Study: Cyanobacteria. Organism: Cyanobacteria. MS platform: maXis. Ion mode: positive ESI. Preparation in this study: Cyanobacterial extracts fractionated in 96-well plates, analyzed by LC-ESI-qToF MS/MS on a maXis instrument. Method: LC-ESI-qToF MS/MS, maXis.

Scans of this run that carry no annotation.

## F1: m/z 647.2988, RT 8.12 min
203.1086 148
263.2047 145
267.1710 151
278.2975 139
379.1998 156
443.2185 221
445.2384 162
464.2519 170
499.2414 421
503.2494 206
515.2437 460
521.2520 999
522.2558 290
523.2572 301
525.2271 162
541.2538 215
543.2338 474
544.2347 246
571.2260 516
603.2526 190
604.2558 162
641.7025 142

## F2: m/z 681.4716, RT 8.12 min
97.0284 513
161.0856 340
239.2410 306
241.1442 300
243.0856 593
245.0970 300
288.9301 366
301.1763 313
314.2823 380
321.2603 286
329.1836 293
409.8409 293
425.1793 999
438.2665 326
497.3096 926
498.3060 300
519.2017 306
545.8792 286
556.7655 300
576.8754 293
636.7219 326
645.6353 366

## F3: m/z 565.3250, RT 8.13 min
125.1357 134
158.9686 147
273.1069 137
337.2473 163
377.3073 134
379.2889 140
430.1438 140
433.1989 179
435.2806 150
479.2404 214
493.2545 198
494.2534 163
507.2364 999
508.2327 153
533.2658 217
533.8307 140
535.2325 204
538.2859 137
556.8688 150
562.4679 217
562.8450 137
563.7362 137

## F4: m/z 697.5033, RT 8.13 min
107.9677 520
177.0503 272
197.2024 272
200.1502 266
228.0611 266
285.1812 278
288.1966 313
317.1364 331
326.3017 302
340.1807 260
424.8951 260
432.3546 266
441.2024 272
442.2137 290
456.2774 272
481.8615 266
497.3157 999
536.3900 296
579.9526 278
648.7993 284
694.1659 390
695.4246 378

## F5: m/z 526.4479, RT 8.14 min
147.1250 359
251.1400 317
268.1378 380
273.1694 309
276.1142 317
287.1909 443
326.6541 345
329.2125 359
332.1580 302
333.1778 352
337.2254 331
365.2872 309
418.4134 338
450.2236 352
469.7776 429
484.1750 345
508.2512 309
515.7977 317
523.3588 302
523.5864 317
524.3102 999
524.3550 422

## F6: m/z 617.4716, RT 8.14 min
99.0439 962
142.0549 833
183.1008 999
216.9225 740
230.1271 907
247.0916 869
259.2135 888
265.0609 740
324.2487 777
328.0652 740
333.1631 777
341.1354 777
411.2599 777
425.4680 962
501.9230 758
551.2665 925
564.3597 869
584.7061 851
601.3748 833
608.7566 851
614.3216 814
615.6050 814

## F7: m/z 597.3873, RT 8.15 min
149.0986 225
204.9075 238
213.1525 216
221.1277 198
233.1921 225
255.2326 999
256.2332 669
271.1208 189
276.0975 225
299.8687 242
306.8871 189
395.3638 216
399.2389 198
424.3852 233
469.2513 194
485.7874 211
527.2579 242
541.2258 202
555.2792 233
595.2231 194
595.3155 202
595.4209 312

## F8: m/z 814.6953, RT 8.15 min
149.1181 100
153.0903 107
166.0736 175
184.0738 999
185.0773 143
191.1026 100
309.2726 120
363.2172 102
440.2932 109
456.2984 95
457.2595 100
466.8749 114
493.2763 161
585.4618 145
605.7556 102
635.4844 98
660.5753 100
676.1936 107
788.4284 102
794.4930 109
811.4615 141
812.5309 175

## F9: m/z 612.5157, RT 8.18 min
56.9181 173
157.1199 139
188.1434 124
216.0998 130
225.1615 133
226.9504 130
255.2306 999
271.1407 148
306.0999 154
330.9622 164
336.1592 145
387.3063 136
388.3251 121
389.2040 164
408.9068 130
411.3626 215
463.3005 124
537.2198 127
547.3679 133
605.8587 160
609.2761 133
609.3855 263

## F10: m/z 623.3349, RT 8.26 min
451.2091 507
461.2285 386
463.2073 386
466.2304 357
485.2304 682
493.2563 412
503.2418 507
504.2508 590
515.2368 390
521.2484 675
522.2531 514
523.2216 379
531.2394 769
532.2448 350
538.2530 678
549.2449 736
550.2578 988
551.2558 842
559.2314 372
565.2440 372
605.2784 999
621.3969 390

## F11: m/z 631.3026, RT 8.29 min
111.0432 198
226.9446 363
231.2061 148
305.1815 195
313.2708 192
362.9294 198
371.1559 165
511.2272 298
537.2269 999
538.2263 233
555.2317 411
556.2401 171
581.2129 411
582.2171 296
587.2612 375
595.8207 157
600.2880 151
609.2708 210
613.2408 378
627.4816 183
628.2634 162
629.5175 195

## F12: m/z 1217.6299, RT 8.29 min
226.9566 41
591.2501 65
609.2676 999
610.2728 512
611.2797 105

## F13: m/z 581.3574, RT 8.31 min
62.9678 271
203.0292 327
345.9672 265
394.1464 296
399.0046 259
421.2370 999
457.1789 259
467.8087 290
469.3594 259
478.2690 265
491.2810 271
508.2806 857
508.3495 321
509.2717 450
529.4216 265
539.2604 345
545.3168 358
554.2283 271
577.4012 364
579.1574 315
579.3679 481
579.4147 635

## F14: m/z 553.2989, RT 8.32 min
105.0659 701
120.0880 610
155.0986 636
159.1192 662
160.1198 571
163.1530 623
255.2318 999
275.0703 571
357.0396 545
387.2202 727
419.7496 597
434.3097 597
489.2850 571
498.4787 545
510.9779 545
516.3266 636
518.9751 532
524.4017 532
539.3621 571
547.2888 532
550.3230 532
550.4875 571

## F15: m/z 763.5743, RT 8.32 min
117.0717 500
133.0800 534
159.0891 511
215.1356 522
220.9361 647
313.2661 999
314.2829 613
378.1620 556
415.2162 624
459.1979 500
488.5503 647
492.8877 738
504.9057 692
527.2536 522
553.2443 647
560.8649 511
585.4567 500
603.4417 590
626.3208 534
704.2133 613
727.4247 647
757.8827 534

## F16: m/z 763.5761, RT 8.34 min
161.1335 767
209.1479 652
211.1469 767
226.9544 637
283.0078 623
367.2331 709
391.3188 681
403.2169 811
418.2424 637
424.8938 709
496.8583 709
497.2975 652
556.8640 681
563.2637 608
596.2773 623
603.3438 652
620.3640 652
620.5374 637
656.3885 767
737.9276 608
761.4724 724
763.5823 999

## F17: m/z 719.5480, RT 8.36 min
137.1321 999
149.0599 800
157.1025 927
190.1385 800
203.0491 781
271.0981 908
279.1713 872
283.2590 781
284.1036 872
287.0695 800
293.0544 927
309.0979 981
396.3103 763
407.8333 854
433.2364 836
441.3046 854
501.7852 763
545.3773 854
618.8683 854
646.4851 872
699.2322 800
717.5322 890

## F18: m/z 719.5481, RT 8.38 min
173.0513 999
175.1517 645
208.1103 768
301.1866 753
312.1982 645
325.1561 722
336.2759 645
337.7993 661
356.2392 645
419.3134 676
469.2904 830
524.4337 661
538.1335 692
559.4356 722
565.4147 692
668.4855 676
686.3755 707
693.2726 768
716.4356 676
716.4922 999
717.4652 999
717.5885 692

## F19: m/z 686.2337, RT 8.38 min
482.1546 246
483.1548 199
528.1528 137
555.1816 435
557.1813 280
564.1580 171
566.1558 266
582.1707 433
583.1725 316
584.1721 163
585.1702 137
592.1470 141
599.1708 999
600.1734 580
601.1691 784
602.1751 167
626.1544 250
627.1636 183
642.1925 469
644.1888 370
683.3178 215
684.4390 143

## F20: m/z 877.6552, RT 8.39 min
122.0673 629
135.0776 741
158.9661 645
165.1083 629
184.1742 661
245.1344 741
250.0061 709
281.1930 790
307.0616 661
325.2350 709
362.0995 758
417.2989 999
468.9240 693
482.2110 677
545.1495 661
567.2520 677
569.3725 806
576.4453 806
617.7104 645
659.3335 774
761.0468 693
807.1107 661

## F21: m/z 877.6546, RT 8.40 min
158.9647 630
185.0884 661
221.1368 630
237.2297 630
257.0652 722
283.2686 707
288.9268 738
325.2314 645
330.1953 784
384.0823 615
419.2116 861
443.2462 630
550.2862 753
569.4343 691
715.0908 661
762.3430 753
792.1209 676
806.5455 645
834.6351 661
857.6254 999
858.4180 676
875.5853 846

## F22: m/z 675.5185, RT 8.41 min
142.9377 149
143.0862 168
151.0244 137
195.1206 166
314.2725 239
357.6565 154
471.3186 143
507.1483 163
522.1404 300
523.1309 194
548.1343 140
549.1091 171
567.1563 160
571.3352 174
594.1442 516
595.1528 182
612.1395 140
654.1745 999
655.1772 561
656.1735 188
671.5502 168
672.1859 182

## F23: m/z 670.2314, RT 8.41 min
283.2616 119
520.1341 267
521.1304 147
522.1244 62
535.1539 116
546.1448 99
547.1147 250
548.1288 78
549.1206 70
564.1584 127
565.1583 96
566.1590 62
592.1506 647
593.1532 233
594.1498 334
595.1553 117
596.1473 75
652.1718 999
653.1745 427
654.1713 461
655.1750 246
656.1735 69

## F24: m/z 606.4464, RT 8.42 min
173.1010 233
191.1853 343
226.9596 217
255.1768 222
265.9267 217
277.1756 275
335.2587 280
378.2898 233
448.2456 227
460.2133 254
476.2433 222
503.2334 227
513.4279 227
531.2414 534
532.2457 481
544.3461 233
550.2481 301
559.2368 550
591.2612 999
592.2719 359
603.4402 349
604.4477 312

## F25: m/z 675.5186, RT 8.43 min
347.1565 123
419.2255 117
522.1284 187
523.1309 208
535.1392 132
537.1533 115
539.1265 130
539.1705 115
549.1179 151
550.1276 210
566.1575 181
567.1526 164
594.1546 465
595.1532 504
596.1728 221
606.3981 136
607.3903 140
618.9033 113
654.1727 999
655.1785 576
656.1776 140
673.4286 225

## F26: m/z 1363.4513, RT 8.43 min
652.1741 61
654.1816 56
674.1548 122
675.1616 72
676.1539 80
692.1659 999
693.1703 298
694.1626 600
695.1649 148
696.1728 47
1361.3372 49

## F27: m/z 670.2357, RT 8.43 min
520.1333 129
522.1298 128
534.1495 66
535.1473 108
538.1581 86
546.1447 87
547.1180 212
548.1399 166
549.1146 154
564.1543 215
565.1672 63
566.1583 115
582.1699 68
592.1524 518
593.1550 235
594.1528 275
595.1539 116
596.1541 87
652.1724 999
653.1754 488
654.1732 542
655.1771 217

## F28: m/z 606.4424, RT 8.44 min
144.0758 272
163.0820 256
169.1963 256
308.2310 262
313.2726 434
394.0873 309
433.8498 262
472.9230 272
489.2424 262
515.2353 382
531.2312 497
532.2507 366
549.2461 272
550.2459 392
576.2737 246
577.2603 298
591.2599 533
602.5380 267
603.3345 246
603.4199 999
604.4579 445
606.4421 377

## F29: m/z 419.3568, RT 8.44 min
107.0867 832
189.0043 766
229.0751 649
232.1058 649
255.1483 800
295.0849 633
295.9709 700
319.1348 783
325.1419 683
329.1477 733
329.8629 800
335.0658 850
356.1868 733
357.0774 999
364.0732 683
365.0765 666
365.1277 649
366.3036 649
381.3031 633
388.0432 783
416.1942 649
417.2667 749

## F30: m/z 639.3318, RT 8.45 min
449.2779 129
451.2122 395
452.2201 445
465.2284 355
466.2330 453
477.2571 133
492.2144 414
493.2587 229
494.2622 169
503.2411 230
504.2498 157
521.2505 397
523.2316 281
537.2523 350
538.2560 999
539.2605 354
540.2672 129
547.2319 171
548.2361 222
549.2416 164
565.2433 495
566.2496 300

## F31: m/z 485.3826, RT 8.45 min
127.9561 575
165.0956 636
177.1616 575
220.9028 682
249.1165 848
256.2332 712
257.1338 666
267.1157 606
322.1705 591
350.1176 651
353.2148 651
359.2049 666
390.3277 651
400.4528 606
419.1689 621
427.7823 666
442.6516 651
449.2657 727
453.3196 591
455.8355 575
482.3472 999
483.3681 575

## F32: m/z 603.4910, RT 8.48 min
100.0903 684
181.1085 824
195.1512 684
199.1381 877
214.1531 859
253.1021 859
255.0878 684
294.2137 771
294.2546 859
296.1967 684
313.2729 789
425.2426 684
456.2221 754
461.9224 999
475.3231 719
520.2451 736
545.3726 736
565.1025 754
566.2241 719
590.4512 771
600.3893 701
600.6342 841

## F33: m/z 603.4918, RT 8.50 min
198.9698 588
263.1275 671
277.2134 575
323.2146 575
337.2002 643
373.6563 711
420.2394 547
444.8065 588
450.7859 575
458.1415 547
494.2189 561
500.3380 575
505.1567 561
539.3350 739
548.2267 602
576.3887 561
576.6801 561
590.8387 794
601.2496 848
601.4095 848
601.4467 999
601.5424 547

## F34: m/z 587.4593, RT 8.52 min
187.0562 328
223.1033 382
228.0193 348
288.1194 335
298.2726 348
317.8956 308
328.1776 362
331.1771 308
463.0699 322
486.3192 348
490.2457 335
534.9677 328
552.2399 335
554.3836 342
555.8566 523
556.3561 577
578.7177 355
583.8318 355
584.3774 999
584.8794 369
585.3890 503
585.8964 409

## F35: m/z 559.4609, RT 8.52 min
123.0787 335
146.9491 335
164.9654 383
220.9300 288
225.1230 363
225.1558 301
258.1227 322
288.9212 541
309.1997 301
326.1260 335
345.1425 308
350.6879 335
390.7843 431
424.8904 335
462.6675 349
484.2195 315
555.8515 363
556.3416 999
556.5832 431
556.7381 308
556.8440 979
557.3937 527

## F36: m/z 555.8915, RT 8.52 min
133.0778 376
155.0344 400
201.1681 400
226.9509 352
235.1283 360
273.1007 352
276.1080 360
282.9279 368
331.1800 392
333.0403 384
429.2740 360
435.2771 384
503.4185 376
525.3735 448
537.0131 464
537.4577 432
542.7973 376
543.7899 360
551.3891 424
553.3137 783
553.3674 999
553.4142 416

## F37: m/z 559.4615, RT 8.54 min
53.9860 446
288.9169 732
326.3020 428
342.0885 571
368.1798 580
371.1756 446
395.1152 410
398.2978 393
425.3661 455
463.2589 419
468.9245 464
473.1872 482
507.2698 419
522.4629 473
526.3407 401
528.2644 393
538.2402 393
540.7916 393
555.8426 999
556.3412 437
557.2880 437
557.4388 384

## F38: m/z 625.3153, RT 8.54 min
343.1604 208
420.2475 302
486.2124 310
494.2591 317
501.2186 383
503.2462 320
516.2344 274
522.2646 278
524.2428 218
531.2328 394
532.2409 250
535.2368 218
538.2569 419
539.2519 218
549.2532 767
550.2477 338
559.2288 362
560.2393 296
565.2387 348
565.2914 334
591.2418 232
623.2865 999

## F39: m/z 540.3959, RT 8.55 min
133.0801 453
158.9738 690
254.2116 546
256.9666 484
287.0799 432
298.1660 515
364.2918 504
373.2871 484
421.2312 432
430.9329 453
480.4696 618
489.4748 525
493.3080 546
498.4920 999
507.5048 504
509.9990 422
510.3309 463
525.2593 422
537.2989 535
537.4454 432
538.2402 515
538.4503 772

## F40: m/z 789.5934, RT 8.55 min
137.0623 454
243.9460 424
275.0673 434
313.2788 999
321.1926 464
358.6737 434
369.0586 454
371.1641 444
394.0757 515
429.1213 424
504.9777 525
507.4042 424
561.4383 424
563.4581 494
659.2247 474
694.3321 424
701.8715 434
707.3912 454
729.0955 454
786.4139 434
787.0502 424
787.4559 939

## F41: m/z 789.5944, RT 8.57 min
109.0270 685
141.0868 599
151.0710 713
195.1375 813
213.2400 799
219.2119 771
226.9492 628
261.0787 656
284.3387 614
300.1485 813
309.1472 699
309.2802 999
411.3495 642
435.2729 671
515.8978 656
545.4486 628
611.4807 642
634.5855 956
723.3151 642
775.5038 757
785.5916 757
787.8489 642

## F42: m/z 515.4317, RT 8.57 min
145.0664 666
160.1124 806
172.1156 701
173.0724 631
189.1029 947
199.0625 859
217.1222 999
228.0253 736
229.1264 736
325.7237 701
326.3273 649
335.1826 684
350.2781 964
389.2281 666
424.0909 929
447.2104 736
461.7306 684
504.2269 771
512.4777 666
513.4194 684
513.4543 754
513.7081 701

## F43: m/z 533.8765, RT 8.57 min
78.0197 627
133.0663 778
156.1396 604
157.0952 546
177.1088 488
181.1007 476
183.0716 500
211.1299 592
367.3137 511
377.3040 592
398.8859 500
400.2144 488
500.3247 581
502.2583 511
502.3074 511
517.4135 650
523.2820 500
530.3155 511
530.8151 523
531.3751 999
531.4777 546
531.5089 894

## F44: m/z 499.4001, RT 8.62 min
125.9405 276
189.0999 233
219.1468 257
225.0808 245
226.9527 999
228.9575 239
243.1141 221
243.1507 233
291.2279 264
299.1353 227
325.1703 227
362.9292 251
403.1850 233
422.5181 361
435.0854 276
439.2793 264
466.3213 331
470.3470 276
496.3303 343
496.8385 368
497.2931 276
497.3357 276

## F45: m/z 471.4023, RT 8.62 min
111.0830 466
166.1583 546
200.9562 892
201.9447 639
207.1412 466
250.1351 692
264.9670 666
276.1439 572
291.1566 532
305.2580 572
360.8850 572
369.1613 586
391.4133 666
393.3053 919
411.3045 466
433.2818 480
443.2294 719
444.1814 586
468.4344 453
469.2515 519
469.3176 999
469.8164 626

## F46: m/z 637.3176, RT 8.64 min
491.2437 374
492.2466 125
501.2274 104
505.2567 51
535.2328 93
550.2574 999
551.2601 420
552.2618 73
563.2303 118
564.2311 46

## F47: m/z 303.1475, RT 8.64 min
172.0919 51
201.0945 76
217.0897 59
222.1173 66
229.0965 54
235.0922 71
236.0954 58
237.1004 236
238.0917 59
244.0918 64
250.0996 65
251.1176 999
252.1187 103
259.1145 62
264.1094 55
265.1129 66
273.1135 55
277.7136 53
280.1129 68
281.1330 65
289.1295 57
301.2112 98

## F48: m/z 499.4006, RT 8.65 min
88.0365 285
89.1171 245
119.0848 225
146.8693 260
156.1512 235
200.1629 469
215.0947 330
226.9494 550
241.2462 325
250.1131 315
252.2671 220
286.1128 235
319.1346 305
362.9240 220
389.0549 250
390.8782 240
431.1743 360
472.3993 230
496.3284 999
496.8307 930
497.3284 340
497.8380 365

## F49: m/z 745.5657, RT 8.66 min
121.0976 451
181.1086 432
194.1241 480
197.1299 509
230.1062 432
261.1235 480
302.2133 490
309.2852 586
310.2803 999
329.1405 490
365.2227 432
376.2415 442
381.3187 471
441.1417 432
482.1545 692
585.4595 595
599.2047 451
609.2827 576
706.4597 509
726.5344 500
741.5662 605
743.4449 595

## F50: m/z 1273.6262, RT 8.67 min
609.2675 54
637.2650 999
638.2689 463
639.2714 128

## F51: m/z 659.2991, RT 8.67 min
257.2458 86
295.1981 240
331.2122 125
335.1641 62
349.2341 74
375.2061 64
404.3402 140
501.2261 199
510.2498 66
513.2236 135
514.2252 66
515.2493 71
528.2463 75
533.2521 201
534.2544 74
555.2327 471
556.2344 135
557.2457 63
656.2700 64
656.4875 72
657.2650 68
657.4538 999

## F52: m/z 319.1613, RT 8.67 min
223.1016 40
230.1116 51
236.0944 111
237.1022 107
243.1030 118
250.1090 42
251.1179 999
258.1251 154
267.1299 195
273.1139 43
274.1383 377
280.1193 67
289.1254 125
303.1225 193

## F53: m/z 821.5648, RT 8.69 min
136.1228 207
146.9803 199
237.1257 242
276.2566 238
313.2731 394
331.1761 199
347.1819 351
493.2990 215
497.3083 999
498.3062 433
559.4317 296
565.2620 332
569.3264 324
631.5674 269
639.5195 265
719.3865 269
737.4506 250
775.4619 398
777.4714 429
778.4742 472
807.0491 211
818.4870 301

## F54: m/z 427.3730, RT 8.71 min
111.0810 333
127.1158 319
159.0716 319
169.0776 340
228.0793 340
253.1657 425
255.0912 312
257.2421 489
285.2287 375
285.2722 347
294.2378 595
295.1950 708
314.2080 553
316.2407 383
331.2213 467
332.2199 567
341.1947 312
342.3281 305
344.2006 340
359.2181 333
408.6859 383
425.2859 999

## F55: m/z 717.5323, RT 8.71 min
123.0433 599
127.0417 706
135.0477 626
186.8847 599
189.1165 679
218.1554 746
221.1577 719
272.1084 666
301.1351 639
301.1820 839
301.2066 732
433.1953 719
439.1908 652
468.2740 746
493.2195 746
595.3647 706
600.2983 666
651.6209 706
681.3997 692
696.3364 626
713.4958 999
715.4884 865

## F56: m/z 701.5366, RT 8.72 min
133.1030 428
221.0541 421
223.1477 333
307.8643 367
458.1115 347
538.1663 456
541.4422 653
557.1743 381
559.0596 326
564.1630 999
582.1682 625
584.1633 442
590.8530 401
599.1713 945
600.1763 721
602.1591 442
603.1743 333
617.4043 333
656.2066 326
658.2149 456
697.4542 551
699.5126 734

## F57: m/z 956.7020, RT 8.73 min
155.0666 494
158.9662 526
200.1608 999
205.9089 451
277.0941 516
325.2353 569
339.2275 462
368.1226 473
513.2187 494
520.6724 580
610.3099 451
632.2466 451
724.7659 569
741.4570 516
766.3376 483
770.4911 462
812.2811 462
841.2888 473
896.9294 473
928.5197 494
953.6322 677
954.5627 462

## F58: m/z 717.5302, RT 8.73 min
129.9107 355
153.0524 340
162.1051 385
175.1124 333
191.0012 355
211.1443 377
243.1417 348
257.1835 422
325.2569 348
347.1418 348
414.7788 400
478.6960 385
548.1229 407
552.2162 340
574.2694 355
582.1626 999
583.2019 377
604.1404 355
613.2285 407
643.2264 370
690.3947 363
715.4695 422

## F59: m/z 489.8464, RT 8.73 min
108.9436 362
229.1234 379
264.1129 371
268.1349 327
351.1165 413
365.2039 422
367.1344 362
384.2153 396
442.1891 353
452.8003 612
469.2865 362
471.2543 396
478.8223 422
479.8243 413
481.3598 345
486.8062 448
487.2979 500
487.3417 620
487.4021 999
487.7945 336
488.2473 353
488.3167 362

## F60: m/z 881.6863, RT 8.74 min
150.8803 858
181.0899 946
187.1106 771
211.0662 841
212.0995 999
250.0189 894
270.9738 823
302.0890 771
325.0164 858
339.0589 876
339.2275 841
359.1599 753
421.2639 841
495.3076 806
586.3875 753
638.2700 736
662.3983 771
714.4583 771
763.4648 753
832.4297 894
878.5709 876
879.5043 999

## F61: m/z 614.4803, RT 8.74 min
139.1107 407
200.9818 466
316.9064 398
344.2154 495
349.2100 475
374.1834 427
450.3845 398
479.2317 514
504.2536 475
539.7555 427
561.2449 601
563.7415 524
567.4564 398
571.4451 417
575.1233 495
584.8466 504
605.9769 524
611.2759 669
611.3673 999
611.4319 718
611.8545 436
612.2924 436

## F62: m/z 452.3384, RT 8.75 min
133.0640 458
137.1346 445
159.9689 566
194.0826 494
220.1055 469
257.2442 445
270.1621 494
307.1979 458
313.3070 481
321.0431 458
329.1858 578
330.1884 686
380.3374 747
411.2444 518
413.2673 807
420.6596 602
430.8998 662
432.7482 469
438.3253 614
449.7977 494
450.4113 999
450.7816 626

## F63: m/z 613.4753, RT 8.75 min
217.8851 339
233.1560 302
237.1074 295
269.1296 289
331.1726 339
335.2408 302
476.1916 327
495.7506 333
513.3066 295
521.2245 402
522.2147 327
522.2551 289
532.2465 440
548.3419 289
552.2703 333
575.8680 302
593.2547 289
597.2648 302
610.1659 484
610.2742 999
611.2819 415
611.4120 289
